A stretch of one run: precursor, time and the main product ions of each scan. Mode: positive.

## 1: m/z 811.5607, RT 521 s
strong (>30%): 307.2659
medium (5-30%): 308.2706 133.0873 184.0757 177.1136 263.2397 245.2289 309.2761 386.2321
weak (<5%): 89.0609 311.2987 109.1018 95.0871 613.3463 81.0709 149.1351 283.1677 525.2968 123.1185 135.1185 161.1337 189.1666 657.3808

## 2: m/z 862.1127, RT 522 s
strong (>30%): 307.2667
medium (5-30%): 862.1096 308.2697 133.0873 263.2393 309.2781 177.1133 89.0623
weak (<5%): 245.2280 95.0875 289.2576 109.1033 673.6145 195.1262 351.2918 137.1356 87.0459

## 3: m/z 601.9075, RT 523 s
strong (>30%): 309.2813
medium (5-30%): 307.2674 310.2853 133.0880 175.1510 311.2957 177.1136 349.1863 89.0614 165.0932 121.1050 97.1029
weak (<5%): 148.0988 599.5315 263.2401 308.2684 135.1189 144.0783 314.1957 123.1219 166.0938 321.2430 151.1466 310.2418 429.3779

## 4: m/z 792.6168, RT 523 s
strong (>30%): 307.2655 364.2482
medium (5-30%): 184.0759 133.0875 308.2699 365.2507 261.1833 605.5554 89.0616 177.1143 245.2287 311.2984
weak (<5%): 263.2365 309.2772 606.5577 165.0915 114.0934 792.6132 158.1207 109.1021 185.0782 366.2561 789.5359 95.0867 134.0910 289.2561 151.1491 525.2953

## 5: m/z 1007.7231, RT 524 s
strong (>30%): 307.2664 309.2815
medium (5-30%): 133.0872 308.2687 310.2861 177.1145 89.0615 263.2403
weak (<5%): 245.2285 351.2924 1004.9824 283.1794 335.2963 221.1373 1004.6449 165.0912 265.2552 137.1345 131.0718 289.2542 1004.3110 1005.3256 283.2656 311.2933 195.1271 333.2816

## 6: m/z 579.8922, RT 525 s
strong (>30%): 309.2816 307.2690
medium (5-30%): 310.2835 133.0889 89.0621 308.2701 311.2948 577.5202 165.0919 177.1124 263.2399 197.1523

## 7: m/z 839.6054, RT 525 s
strong (>30%): 307.2661
medium (5-30%): 308.2690 133.0881 184.0759 839.5934 89.0618 177.1135 263.2387 309.2779 245.2276
weak (<5%): 311.2974 351.2925 165.0943 333.2833 135.1183 109.1037 147.1188 289.2520 239.1510 95.0878

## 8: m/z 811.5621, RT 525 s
strong (>30%): 307.2658
medium (5-30%): 308.2701 133.0880 184.0761 177.1143 263.2397 309.2777 89.0618 311.2977
weak (<5%): 245.2268 808.5555 386.2289 109.1027 289.2549 351.2927 123.1165 525.2960 95.0875 166.0915 657.3695 701.3981 613.3416 569.3181 161.1370

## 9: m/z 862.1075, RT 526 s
strong (>30%): 307.2663
medium (5-30%): 862.1082 308.2701 133.0877 309.2781 177.1153 311.2971 263.2400
weak (<5%): 89.0623 245.2294 95.0873 673.6180 195.1248 109.1032 289.2559 437.2439 351.2903

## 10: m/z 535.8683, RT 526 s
strong (>30%): 309.2816
medium (5-30%): 310.2857 133.0895 165.0885 497.2885 307.2697 177.1174 423.2151

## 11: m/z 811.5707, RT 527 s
strong (>30%): 307.2658
medium (5-30%): 308.2701 133.0880 184.0746 177.1140 89.0619 263.2384 311.2965
weak (<5%): 309.2799 245.2299 109.1023 95.0868 808.5498 165.0937 613.3485 569.3157 147.1168 386.2346 437.2376 525.2916 289.2544 349.1925 151.1515 701.4014 163.1496 135.1182 161.1369 221.1425

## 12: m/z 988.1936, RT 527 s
strong (>30%): 307.2661 309.2812
medium (5-30%): 988.1881 308.2703 133.0872 177.1139 310.2842 89.0618 263.2404
weak (<5%): 311.2928 245.2304 351.2922 985.3226 283.2686 95.0881 221.1411 985.6797 984.9898 131.0709 327.2034 165.0919 135.1183 163.1522 109.1026 393.2148 195.1220 175.0991 239.1515

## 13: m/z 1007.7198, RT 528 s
strong (>30%): 307.2664 309.2820
medium (5-30%): 133.0878 308.2703 310.2859 177.1150 263.2386 89.0613 1004.7107
weak (<5%): 245.2285 311.2900 195.1245 165.0949 283.2657 333.2793 239.1506 351.2916 221.1427 1005.7257 1004.3198 149.1338 283.1787 175.0997 163.1481 265.2517 289.2513 109.1039 121.1033

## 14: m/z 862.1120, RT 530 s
strong (>30%): 307.2664
medium (5-30%): 862.1089 308.2699 133.0886 309.2798 177.1133 89.0617
weak (<5%): 263.2391 245.2291 109.1025 95.0872 123.1185 311.2968 195.1269 351.2887

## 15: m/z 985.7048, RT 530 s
strong (>30%): 307.2664 309.2822
medium (5-30%): 308.2692 133.0879 177.1142 310.2866 263.2401 89.0616
weak (<5%): 245.2299 311.2928 283.2640 221.1409 351.2948 333.2844 123.1186 239.1514 265.2516 165.0914 289.2563 195.1234 371.2305 283.1768 569.3174

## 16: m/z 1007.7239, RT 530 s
strong (>30%): 307.2661 309.2815
medium (5-30%): 308.2690 133.0870 177.1138 310.2857 89.0621 263.2405 245.2272
weak (<5%): 1004.9800 149.1340 239.1524 351.2936 283.2664 311.2931 283.1768 221.1405 109.1019 333.2807 175.0993 305.2531 1004.6663 1007.7093 195.1260 131.0730 289.2554 1005.3297 345.2840

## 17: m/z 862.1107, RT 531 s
strong (>30%): 307.2661
medium (5-30%): 862.1074 308.2692 133.0871 309.2783 263.2376 177.1132
weak (<5%): 89.0611 245.2285 289.2559 109.1017 95.0881 351.2924

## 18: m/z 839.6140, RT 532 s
strong (>30%): 307.2660
medium (5-30%): 308.2692 133.0875 184.0753 89.0612 177.1138 309.2769 263.2385
weak (<5%): 245.2288 311.2983 95.0871 109.1026 351.2951

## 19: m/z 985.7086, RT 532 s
strong (>30%): 307.2661 309.2815
medium (5-30%): 133.0871 308.2704 177.1142 263.2392 310.2839 245.2279
weak (<5%): 89.0608 311.2945 221.1404 283.2655 289.2556 351.2938 131.0707 95.0872 165.0912 149.1331 147.1192 195.1255 264.2412 239.1529 325.2762 305.2508 134.0912 135.1180 327.2020

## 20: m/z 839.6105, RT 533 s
strong (>30%): 307.2659
medium (5-30%): 308.2691 133.0874 184.0752 309.2806 177.1143 263.2395
weak (<5%): 245.2297 89.0617 311.2991 351.2956 95.0879 289.2545 195.1246 135.1177 221.1399 109.1015 161.1363

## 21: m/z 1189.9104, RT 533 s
strong (>30%): 1189.9167 307.2658
medium (5-30%): 308.2695 133.0871 1186.3071 1186.8052 590.4401
weak (<5%): 589.4373 177.1128 309.2767 1185.8098 1187.3093 263.2390 591.4418 89.0616 1186.9659 351.2929 1187.8136 289.2577 439.3485 333.2817 327.2043 1185.9642

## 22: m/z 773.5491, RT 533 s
strong (>30%): 307.2659
medium (5-30%): 773.5527 308.2702 133.0873 184.0754 263.2397 245.2298 89.0618 309.2792 177.1142 311.3004
weak (<5%): 165.0932 95.0881 346.2368 195.1265 289.2588 109.1029 81.0720 137.1317 344.2571 151.1494 613.3450 135.1183 624.9276 239.1503 613.4355 123.1183 264.2447

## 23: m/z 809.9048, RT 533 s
strong (>30%): 307.2660
medium (5-30%): 308.2695 133.0877 309.2785 184.0757 263.2386 177.1134 89.0609
weak (<5%): 245.2306 311.2970 123.1186 95.0871 109.1034 147.1197 289.2552 333.2805 283.1776 121.1038 613.3447 525.2899 569.3214 135.1171 310.2865 351.2943 151.1497

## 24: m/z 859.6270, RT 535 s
strong (>30%): 307.2661
medium (5-30%): 308.2694 133.0870 177.1145 309.2796
weak (<5%): 263.2395 89.0617 245.2287 123.1186 289.2542 109.1028 351.2914 857.2336 95.0872

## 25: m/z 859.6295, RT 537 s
strong (>30%): 307.2655
medium (5-30%): 308.2691 133.0868 263.2396 309.2791 177.1133
weak (<5%): 245.2304 857.5732 857.2350 856.8990 89.0617 351.2906 857.9073 673.6197 95.0868 123.1188 137.1344 289.2539 109.1028

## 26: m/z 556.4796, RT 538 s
strong (>30%): 165.0930 140.1069 556.4805 128.1086
medium (5-30%): 469.4149 113.0854 166.0964 553.4098 203.1100 205.1239 86.0981 307.2677 541.4553 141.1127 554.4695 554.4249 189.0924 299.0646
weak (<5%): 223.0630 470.4206 455.4008 355.0662 467.3876 109.1019 429.3845 129.1145 553.3625 192.1148

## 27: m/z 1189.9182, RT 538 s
strong (>30%): 1189.9169 307.2658
medium (5-30%): 308.2698 133.0880 1186.3065 1186.8046 590.4401 309.2762
weak (<5%): 589.4366 177.1150 1185.7987 89.0615 1187.3163 263.2370 351.2939 591.4440 289.2549 1187.8202 245.2297 333.2791 1185.9642 611.4200 327.2048 1186.9696 221.1404

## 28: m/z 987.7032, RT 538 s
strong (>30%): 307.2659 309.2814
medium (5-30%): 308.2700 133.0878 987.6887 177.1141 310.2850 263.2404 89.0623
weak (<5%): 245.2285 985.3318 283.2652 351.2921 165.0933 984.9824 311.2939 195.1241 109.1030 137.1336 985.6759 335.2987 333.2848 289.2540 327.2027 325.2781

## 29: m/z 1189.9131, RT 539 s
strong (>30%): 1189.9147 307.2659
medium (5-30%): 308.2695 133.0871 1186.3046 1186.8053 177.1133
weak (<5%): 590.4413 309.2763 589.4390 1185.8066 1187.3097 351.2941 263.2384 89.0621 333.2831 591.4434 1186.9675 611.4176 1187.8145 289.2551 221.1406

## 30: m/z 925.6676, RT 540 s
strong (>30%): 307.2661
medium (5-30%): 308.2695 133.0871 309.2800 177.1141 89.0618 263.2387
weak (<5%): 289.2548 245.2290 283.2654 239.1514 195.1252 351.2946 95.0873 922.0215 165.0915 333.2846 163.1499 221.1405 283.1783 109.1026 922.1544 135.1193

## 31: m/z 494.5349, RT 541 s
strong (>30%): 494.5347 88.0779
weak (<5%): 70.0677 89.0806 85.1036 71.0876

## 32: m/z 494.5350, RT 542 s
strong (>30%): 494.5348 88.0777
weak (<5%): 85.1030 89.0807 70.0675 71.0875

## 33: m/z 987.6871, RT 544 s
strong (>30%): 307.2664 309.2815
medium (5-30%): 308.2697 133.0877 987.6824 177.1136 310.2857 263.2381 89.0614
weak (<5%): 245.2276 283.2658 985.6720 351.2909 221.1398 985.3304 175.0998 165.0937 95.0875 289.2576 311.2953 984.9892 239.1538 335.2977

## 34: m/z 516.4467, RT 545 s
strong (>30%): 165.0919 516.4472
medium (5-30%): 189.0934 455.3929 166.0968 191.1092 100.0764 307.2674 190.0955 513.4783 88.0777
weak (<5%): 149.1088 514.4373 366.3788

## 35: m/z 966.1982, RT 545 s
strong (>30%): 307.2660 309.2808
medium (5-30%): 308.2690 133.0877 177.1134 310.2849 89.0613 263.2387 283.2665
weak (<5%): 245.2284 311.2943 351.2935 165.0925 131.0710 239.1482 175.0999

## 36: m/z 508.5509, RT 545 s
strong (>30%): 508.5499
medium (5-30%): 88.0777 506.5341 506.4035
weak (<5%): 102.0931 104.0727 85.1027 71.0871 245.1190

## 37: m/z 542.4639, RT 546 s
strong (>30%): 126.0932 165.0929 542.4639
medium (5-30%): 114.0935 527.4365 307.2679 99.0723 189.0914 127.0974 166.0952 469.4073 501.3617 113.0714 191.1090 529.4571 124.1109
weak (<5%): 72.0821 456.3930 454.3757 540.4588 95.0876 455.3837 205.1248 540.5433 264.1186 470.3912

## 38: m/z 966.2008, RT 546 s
strong (>30%): 307.2666 309.2813
medium (5-30%): 308.2695 133.0875 177.1137 310.2844 263.2389 89.0615 245.2299
weak (<5%): 283.2671 221.1390 289.2561 351.2927 175.0990 333.2821 109.1024 145.0879 311.2945

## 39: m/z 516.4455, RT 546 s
strong (>30%): 165.0927 516.4433
medium (5-30%): 189.0939 166.0969 191.1090 455.3965 205.1246 190.0947 307.2669 121.1039
weak (<5%): 513.4674 514.4496 429.3777 366.3785 456.3925 88.0793 513.3873 514.4927

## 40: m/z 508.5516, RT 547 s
strong (>30%): 508.5511
medium (5-30%): 88.0780 506.5349
weak (<5%): 506.4070 104.0730 102.0934 85.1018 100.0777 133.0854

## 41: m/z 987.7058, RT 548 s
strong (>30%): 307.2667 309.2814
medium (5-30%): 308.2694 133.0875 177.1142 310.2847 89.0619 263.2398
weak (<5%): 283.2660 985.6716 245.2283 289.2536 351.2956 239.1530 221.1415 109.1029 283.1775 333.2805 985.3298 195.1256 95.0885

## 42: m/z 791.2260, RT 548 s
strong (>30%): 307.2661 184.0747
medium (5-30%): 364.2479 308.2696 133.0874 89.0611 177.1136 605.5576
weak (<5%): 263.2404 245.2284 309.2809 311.2964 165.0930 95.0868 365.2513 261.1831 789.5284 289.2552 109.1033 603.5421 221.1414

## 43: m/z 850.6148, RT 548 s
strong (>30%): 307.2663
medium (5-30%): 308.2699 133.0878 177.1140 309.2783 89.0620 263.2397
weak (<5%): 848.5657 245.2293 351.2916 95.0877 311.2997 289.2568 848.2292 109.1036

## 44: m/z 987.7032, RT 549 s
strong (>30%): 307.2664 309.2813
medium (5-30%): 308.2698 133.0874 177.1141 310.2862 263.2395 89.0617 245.2310
weak (<5%): 283.2657 985.6645 311.2944 985.3350 289.2540 221.1417 109.1023 195.1243 984.9879 283.1790 351.2944 335.2980 986.0049 95.0870 325.2767 239.1513

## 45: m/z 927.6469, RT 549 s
strong (>30%): 307.2661
medium (5-30%): 308.2692 133.0874 927.6451 925.7488 283.2657 177.1142 309.2783 263.2385 89.0617
weak (<5%): 245.2294 351.2929 239.1520 195.1258 283.1801 310.2846 289.2542

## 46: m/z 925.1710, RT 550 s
strong (>30%): 307.2665
medium (5-30%): 308.2694 133.0875 177.1142 309.2803 89.0626 263.2396 283.2665
weak (<5%): 921.6099 245.2273 195.1253 922.0281 922.1120 239.1496 922.6058 289.2555 351.2928 283.1785 149.1337 109.1030 175.0971 131.0729

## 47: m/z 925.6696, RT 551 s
strong (>30%): 307.2665
medium (5-30%): 308.2697 133.0877 309.2789 177.1128 89.0620 283.2660 263.2408 245.2293
weak (<5%): 195.1243 289.2564 351.2924 239.1513 283.1770 922.0164 311.2973 310.2859 922.6241

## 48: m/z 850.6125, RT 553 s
strong (>30%): 307.2664
medium (5-30%): 308.2704 133.0878 177.1138 309.2775 89.0620
weak (<5%): 263.2381 245.2298 95.0878 351.2958 848.5847 289.2556 311.2993 221.1383

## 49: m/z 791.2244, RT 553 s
strong (>30%): 307.2664
medium (5-30%): 184.0755 308.2694 133.0871 364.2478 177.1150 89.0625 605.5527 309.2807
weak (<5%): 245.2290 165.0931 263.2389 261.1839 311.2970 95.0880 109.1026 789.5339 365.2488 569.3224 81.0724 289.2551 123.1183 137.1346 606.5610

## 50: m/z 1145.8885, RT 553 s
strong (>30%): 1145.8905 307.2663
medium (5-30%): 308.2700 133.0875 309.2802 177.1150
weak (<5%): 1142.7770 1142.2847 1143.7795 1143.2808 263.2408 545.4080 89.0613 333.2814 1141.7797 351.2902 546.4163 311.2982 221.1392 325.2786 283.1761 289.2523 310.2849 245.2282 175.0994

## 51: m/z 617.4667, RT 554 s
strong (>30%): 617.4652 540.0112 477.9955
medium (5-30%): 558.0234 307.2663 455.9916 393.9749 475.9948 413.9828 191.1419 351.9660 415.9809 89.0609
weak (<5%): 133.0889 353.9578 479.3391 457.9819 395.9692 541.0234 391.9786 523.3681 269.9381 289.9455 245.2321 393.2099 308.2718 291.9357 95.0877

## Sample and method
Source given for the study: food metagenome
Instrument: maXis
Study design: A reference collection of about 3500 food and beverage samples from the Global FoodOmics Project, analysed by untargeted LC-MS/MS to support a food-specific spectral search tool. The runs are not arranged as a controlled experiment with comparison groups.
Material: food and beverage
Method: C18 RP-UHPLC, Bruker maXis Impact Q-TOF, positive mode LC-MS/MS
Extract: ethanol
Title: Global Foodomics dataset 3500
Tags: food
Repository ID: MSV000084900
